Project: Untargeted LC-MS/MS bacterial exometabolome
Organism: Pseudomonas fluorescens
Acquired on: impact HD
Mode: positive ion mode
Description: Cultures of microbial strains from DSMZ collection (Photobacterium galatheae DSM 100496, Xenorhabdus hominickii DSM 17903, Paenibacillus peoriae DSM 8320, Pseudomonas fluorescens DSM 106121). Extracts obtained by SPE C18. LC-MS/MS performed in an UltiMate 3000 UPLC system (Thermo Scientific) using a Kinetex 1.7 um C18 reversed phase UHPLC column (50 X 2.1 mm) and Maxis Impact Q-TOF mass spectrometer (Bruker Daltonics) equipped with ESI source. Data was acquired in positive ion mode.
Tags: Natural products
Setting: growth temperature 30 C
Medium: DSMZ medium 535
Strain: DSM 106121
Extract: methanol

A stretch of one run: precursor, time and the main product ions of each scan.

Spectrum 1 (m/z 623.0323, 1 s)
623.0319; 100 / 540.0026; 80 / 477.9838; 30 / 558.0150; 24 / 475.9867; 17 / 393.9607; 16 / 455.9821; 15 / 415.9637; 12 / 413.9682; 12 / 541.0063; 9 / 331.9398; 8 / 351.9468; 6 / 289.9251; 5 / 457.9774; 4

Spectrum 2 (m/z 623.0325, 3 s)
623.0320; 100 / 540.0030; 77 / 477.9845; 28 / 558.0146; 24 / 475.9892; 15 / 393.9614; 13 / 455.9804; 11 / 541.0057; 10 / 415.9641; 9 / 413.9686; 9 / 331.9404; 7 / 351.9472; 5 / 457.9755; 4 / 291.9221; 4 / 329.9422; 4 / 289.9265; 4

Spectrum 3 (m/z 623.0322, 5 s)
623.0316; 100 / 540.0027; 73 / 477.9846; 26 / 558.0151; 23 / 475.9881; 15 / 393.9604; 14 / 455.9820; 11 / 415.9636; 10 / 541.0062; 9 / 413.9689; 7 / 351.9468; 6 / 331.9395; 5 / 289.9263; 5 / 457.9753; 4

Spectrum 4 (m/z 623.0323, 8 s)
623.0318; 100 / 540.0032; 76 / 477.9841; 29 / 558.0146; 28 / 475.9872; 17 / 393.9617; 14 / 455.9802; 13 / 415.9622; 10 / 413.9680; 10 / 331.9392; 7 / 541.0073; 7 / 351.9467; 6 / 457.9778; 5 / 289.9262; 5 / 353.9451; 3

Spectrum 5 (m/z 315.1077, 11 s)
149.0260; 100 / 194.9718; 22 / 104.9914; 21 / 98.9319; 17 / 116.9459; 15 / 212.9856; 13 / 134.9604; 11 / 292.9648; 9 / 176.9602; 8 / 150.0295; 7 / 152.9725; 7 / 274.9547; 5

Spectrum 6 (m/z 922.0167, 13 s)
268.9793; 100 / 432.9971; 39 / 284.9552; 31 / 191.0489; 29 / 207.0242; 23 / 515.0022; 21 / 186.9676; 19 / 355.0718; 19 / 202.9432; 14 / 260.9085; 12 / 350.9903; 10 / 448.9721; 9 / 300.9276; 8 / 371.0460; 8 / 441.1584; 8 / 136.9044; 7 / 262.9073; 7 / 269.9807; 7 / 193.0080; 6 / 177.0305; 6 / 366.9637; 6 / 350.9108; 5 / 114.8528; 5 / 244.9322; 5 / 357.0348; 5 / 596.9247; 5 / 273.0605; 5 / 286.9522; 5 / 276.8864; 5 / 530.8954; 4 / 112.8547; 4 / 341.0579; 4 / 270.9365; 4 / 347.0021; 4 / 104.9490; 4 / 514.9277; 4

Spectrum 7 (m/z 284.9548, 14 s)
209.0666; 100 / 120.9267; 88 / 181.0679; 74 / 104.9503; 56 / 139.0143; 18 / 202.9436; 17 / 208.0862; 15 / 182.0720; 14 / 210.0717; 13 / 251.0913; 12 / 83.9969; 12 / 119.9634; 11 / 122.9243; 11 / 226.0951; 10 / 155.0501; 10 / 136.0386; 9 / 98.0160; 8 / 268.1204; 8 / 138.0594; 8 / 134.9653; 7 / 180.0817; 6 / 116.9555; 5 / 203.0290; 5 / 70.0130; 5 / 169.0454; 4 / 163.0517; 4 / 138.0159; 4 / 154.0570; 4 / 115.0470; 4 / 139.0508; 3 / 112.0483; 3 / 221.0640; 3 / 225.1099; 3

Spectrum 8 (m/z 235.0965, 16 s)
110.0298; 100 / 235.0965; 48 / 162.0706; 13 / 217.0836; 8 / 82.0046; 8 / 207.0981; 7 / 100.0321; 7 / 154.0403; 6 / 111.0328; 6 / 92.9995; 5 / 83.0123; 5 / 70.0139; 4 / 121.0005; 4 / 166.0300; 4 / 117.0624; 3 / 80.9963; 3

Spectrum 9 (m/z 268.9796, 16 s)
104.9500; 100 / 153.0325; 29 / 195.0500; 19 / 110.0299; 17 / 125.0322; 11 / 211.0824; 10 / 186.9650; 7 / 111.0340; 5 / 105.9543; 4 / 141.0346; 4 / 175.0882; 4 / 183.0880; 4 / 212.0778; 3 / 193.0694; 3 / 250.1135; 3 / 70.0134; 3

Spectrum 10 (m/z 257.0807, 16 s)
176.0361; 100 / 139.0485; 98 / 155.0483; 37 / 140.0322; 28 / 199.0806; 24 / 98.9318; 22 / 257.0788; 22 / 181.0670; 18 / 125.0331; 14 / 116.9454; 12 / 129.0643; 9 / 196.0912; 8 / 134.9594; 8 / 152.9747; 8 / 177.0391; 7 / 127.0475; 7 / 84.0336; 7 / 195.0870; 6 / 110.0283; 6 / 98.0176; 5 / 156.0519; 5 / 70.0129; 5 / 83.9961; 4 / 104.9492; 4 / 197.0723; 4 / 167.0868; 4 / 177.9943; 4 / 214.1034; 4 / 139.0103; 4 / 153.0661; 3 / 168.0908; 3 / 223.0853; 3 / 176.9782; 3

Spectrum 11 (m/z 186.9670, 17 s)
104.9498; 100 / 138.9902; 31 / 84.0337; 18 / 84.9924; 13 / 120.9771; 13 / 137.9938; 11 / 119.9806; 10 / 118.9786; 8 / 102.9630; 8 / 169.0672; 6 / 136.9910; 6 / 101.9686; 5 / 111.9661; 5 / 124.0400; 4 / 140.0034; 4 / 114.0017; 4 / 96.0359; 4

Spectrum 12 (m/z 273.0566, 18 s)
153.0323; 100 / 195.0504; 81 / 110.0299; 77 / 125.0329; 48 / 70.0140; 40 / 212.0825; 40 / 175.0897; 38 / 116.0306; 30 / 112.0459; 21 / 178.0315; 19 / 84.0333; 19 / 271.1346; 16 / 156.0448; 15 / 129.0645; 14 / 232.0787; 14 / 158.0596; 14 / 202.0823; 13 / 204.0828; 13 / 213.0973; 12 / 195.0856; 12 / 211.0857; 11 / 255.1286; 11 / 154.0349; 10 / 196.0533; 10 / 123.0158; 10 / 92.9994; 9 / 254.1024; 9 / 98.9295; 9 / 98.0147; 8 / 83.0129; 8 / 186.0688; 8 / 193.9977; 8 / 95.0151; 8 / 219.1015; 8 / 152.0473; 7 / 116.9458; 7

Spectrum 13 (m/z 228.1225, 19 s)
169.0664; 100 / 141.0668; 91 / 125.0328; 73 / 209.1033; 48 / 98.0157; 40 / 154.0405; 34 / 99.0119; 21 / 70.0142; 17 / 84.0336; 16 / 181.1044; 13 / 167.0501; 11 / 228.1228; 9 / 210.1063; 8 / 112.0095; 8 / 124.9955; 7 / 170.0683; 7 / 129.0646; 6 / 98.9324; 6 / 139.0503; 6 / 142.0702; 5 / 153.0317; 5 / 96.0355; 5 / 126.0381; 5 / 96.9951; 5 / 112.0354; 5 / 110.0299; 4 / 124.0377; 4 / 136.0759; 4 / 116.9457; 4 / 123.0534; 4 / 226.1319; 3 / 134.9596; 3

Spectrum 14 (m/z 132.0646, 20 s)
86.0496; 100 / 110.0296; 17 / 69.0187; 15 / 92.9992; 12 / 87.0532; 11 / 80.9971; 11 / 82.0049; 8 / 73.0130; 6 / 122.0319; 5 / 95.0154; 5 / 83.0119; 4 / 84.0339; 4

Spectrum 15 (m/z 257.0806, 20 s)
110.0298; 100 / 84.0333; 31 / 257.0818; 19 / 156.0437; 16 / 155.0529; 13 / 130.0487; 9 / 83.0130; 8 / 86.0498; 8 / 129.0638; 8 / 136.0388; 8 / 196.0887; 7 / 70.0140; 7 / 92.9996; 6 / 98.9316; 6 / 199.0816; 6 / 83.9965; 6 / 181.0687; 6 / 116.9458; 6 / 112.0081; 5 / 125.0329; 5 / 111.0334; 5 / 134.9597; 4 / 147.0776; 4 / 98.0155; 4 / 95.0151; 4 / 176.0538; 4 / 150.9343; 3 / 123.0129; 3 / 235.0966; 3

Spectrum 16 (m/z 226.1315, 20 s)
125.0325; 100 / 209.1033; 86 / 154.0406; 55 / 181.1044; 18 / 169.0668; 16 / 141.0668; 16 / 70.0141; 14 / 84.0333; 12 / 98.0160; 9 / 210.1066; 9 / 126.0364; 8 / 153.0322; 8 / 226.1328; 7 / 112.0350; 6 / 136.0756; 4 / 99.0124; 4 / 167.0506; 3 / 155.0450; 3

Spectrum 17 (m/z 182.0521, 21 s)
91.0084; 100 / 136.0395; 71 / 119.0095; 57 / 123.0054; 42 / 95.0045; 41 / 107.0074; 19 / 118.0250; 9 / 147.0095; 8 / 92.0123; 7 / 120.0136; 6 / 137.0427; 6 / 105.0012; 4 / 109.0238; 4 / 103.0116; 4 / 124.0079; 3 / 110.0292; 3 / 96.0075; 3

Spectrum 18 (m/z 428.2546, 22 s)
428.2544; 100 / 155.0486; 64 / 127.0485; 47 / 175.0893; 38 / 411.2272; 17 / 354.2019; 12 / 169.1030; 11 / 226.1319; 8 / 70.0140; 7 / 158.0600; 7 / 257.1409; 6 / 156.0516; 6 / 254.1298; 5 / 215.0897; 5 / 197.1017; 5 / 116.0306; 5 / 412.2294; 4 / 128.0515; 3 / 314.1689; 3 / 198.0606; 3 / 366.2027; 3 / 130.0596; 3 / 176.0922; 3 / 295.1237; 3 / 112.0461; 3 / 371.2307; 2 / 355.2048; 2 / 394.2015; 2 / 274.1688; 2 / 142.0622; 2

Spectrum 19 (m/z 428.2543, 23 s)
428.2547; 100 / 155.0485; 71 / 127.0486; 52 / 175.0894; 40 / 411.2279; 17 / 169.1028; 12 / 354.2028; 12 / 70.0139; 10 / 158.0598; 7 / 226.1319; 7 / 257.1406; 7 / 156.0515; 6 / 254.1302; 6 / 215.0895; 5 / 116.0305; 5 / 197.1022; 5 / 412.2291; 4 / 198.0600; 4 / 130.0598; 4 / 314.1685; 4 / 128.0512; 4 / 366.2037; 3 / 176.0921; 3 / 112.0460; 3 / 274.1692; 3 / 295.1247; 3 / 371.2289; 2 / 115.0464; 2

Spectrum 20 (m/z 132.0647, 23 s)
86.0490; 100 / 110.0294; 40 / 84.0321; 33 / 83.0127; 19 / 82.0048; 13 / 87.0537; 12 / 70.0134; 11 / 80.9952; 9 / 122.0322; 9 / 95.0158; 9 / 92.9989; 6 / 130.0520; 5 / 74.0187; 4 / 111.9810; 4

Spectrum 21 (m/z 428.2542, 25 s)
428.2541; 100 / 155.0485; 71 / 127.0485; 55 / 175.0892; 42 / 411.2272; 18 / 169.1032; 12 / 354.2019; 12 / 70.0136; 11 / 226.1330; 8 / 257.1410; 8 / 158.0604; 7 / 156.0497; 7 / 116.0304; 7 / 254.1297; 7 / 215.0890; 6 / 197.1021; 5 / 195.0484; 5 / 366.2034; 5 / 198.0611; 5 / 129.0650; 4 / 128.0514; 4 / 412.2285; 4 / 314.1687; 4 / 112.0459; 3 / 176.0930; 3 / 110.0305; 3 / 152.0485; 3 / 115.0463; 3 / 130.0590; 3 / 136.0255; 3 / 142.0630; 3 / 355.2018; 3 / 295.1229; 2 / 410.2419; 2 / 251.1303; 2 / 274.1682; 2

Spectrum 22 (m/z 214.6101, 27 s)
175.0891; 100 / 70.0138; 54 / 116.0304; 39 / 127.0487; 32 / 158.0600; 28 / 72.0304; 18 / 150.9349; 17 / 110.0300; 16 / 125.0328; 15 / 130.0606; 15 / 142.0614; 13 / 197.0648; 12 / 132.9206; 9 / 169.1031; 8 / 99.0476; 8 / 176.0927; 8 / 156.0448; 7 / 112.0464; 7 / 155.0487; 6 / 126.0362; 6 / 173.9556; 5 / 157.0757; 5 / 115.0461; 5 / 196.0527; 4 / 129.0653; 4 / 185.0743; 4 / 84.0334; 4 / 168.9490; 4 / 186.0969; 4 / 195.0490; 4 / 155.9397; 3

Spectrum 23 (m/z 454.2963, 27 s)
341.2057; 100 / 244.1443; 78 / 183.1204; 28 / 211.1192; 23 / 342.2086; 19 / 454.2964; 17 / 147.0784; 15 / 70.0140; 12 / 245.1472; 11 / 226.1315; 10 / 129.0647; 10 / 126.0167; 9 / 110.0300; 9 / 86.0492; 8 / 98.0157; 6 / 195.0862; 5 / 84.0332; 4 / 156.0440; 4 / 235.0959; 4 / 184.1245; 4 / 212.1229; 3 / 323.1935; 3

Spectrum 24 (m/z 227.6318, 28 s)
70.0141; 100 / 209.1035; 92 / 147.0784; 86 / 86.0497; 72 / 130.0489; 65 / 84.0334; 50 / 125.0324; 49 / 211.1186; 45 / 129.0645; 37 / 127.0484; 23 / 154.0406; 23 / 181.0681; 22 / 98.0161; 19 / 183.1202; 16 / 181.1046; 14 / 210.1065; 13 / 99.0478; 11 / 209.0672; 11 / 110.0294; 10 / 112.0348; 10 / 138.0918; 9 / 212.1224; 8 / 126.0163; 8 / 148.0807; 7 / 171.0838; 6 / 83.9975; 6 / 156.0522; 5 / 69.0182; 5 / 87.0530; 5 / 71.0173; 5 / 155.0470; 5 / 126.0351; 5 / 153.0324; 4 / 131.0523; 4 / 85.0364; 3 / 112.9930; 3

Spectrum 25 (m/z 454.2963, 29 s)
341.2059; 100 / 244.1444; 79 / 183.1207; 27 / 211.1194; 23 / 454.2973; 19 / 342.2089; 19 / 147.0785; 13 / 245.1474; 11 / 70.0139; 10 / 226.1319; 9 / 126.0167; 9 / 86.0496; 7 / 129.0644; 6 / 98.0157; 6 / 195.0863; 4 / 110.0295; 4 / 130.0489; 4 / 343.2108; 3

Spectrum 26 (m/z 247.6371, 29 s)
110.0299; 100 / 178.1045; 31 / 223.1320; 13 / 166.0300; 12 / 234.1022; 7 / 86.0496; 6 / 120.0415; 5 / 82.0049; 4 / 190.1061; 3 / 95.0156; 3 / 233.1176; 3 / 83.0127; 3 / 138.0305; 3

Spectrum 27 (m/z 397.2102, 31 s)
110.0297; 100 / 227.0910; 50 / 143.0828; 22 / 209.0774; 12 / 290.1445; 9 / 86.0495; 8 / 308.1563; 7 / 156.0438; 7 / 111.0327; 6 / 181.0797; 5 / 228.0938; 5 / 397.2115; 5 / 166.0302; 5 / 245.1180; 4 / 138.0305; 4 / 362.1711; 3

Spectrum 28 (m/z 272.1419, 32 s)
127.0484; 100 / 70.0139; 100 / 215.1146; 64 / 155.0484; 31 / 216.1169; 8 / 128.0517; 7 / 71.0172; 6 / 169.1026; 6 / 128.0324; 4 / 154.0400; 4 / 255.1145; 4 / 140.0345; 3 / 120.0412; 3

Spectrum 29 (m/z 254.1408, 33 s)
195.0858; 100 / 167.0868; 28 / 125.0325; 20 / 254.1411; 10 / 196.0891; 10 / 98.0159; 9 / 194.1016; 7 / 110.0298; 5 / 70.0141; 3 / 197.1001; 3

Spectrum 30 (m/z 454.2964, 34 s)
341.2057; 100 / 244.1442; 76 / 183.1205; 24 / 211.1191; 22 / 342.2087; 20 / 454.2962; 20 / 147.0781; 12 / 245.1478; 11 / 70.0137; 9 / 126.0165; 8 / 226.1315; 8 / 275.0846; 8 / 129.0643; 6 / 86.0493; 6 / 247.0870; 6 / 98.0160; 5 / 136.0396; 5 / 195.0853; 4 / 110.0295; 4
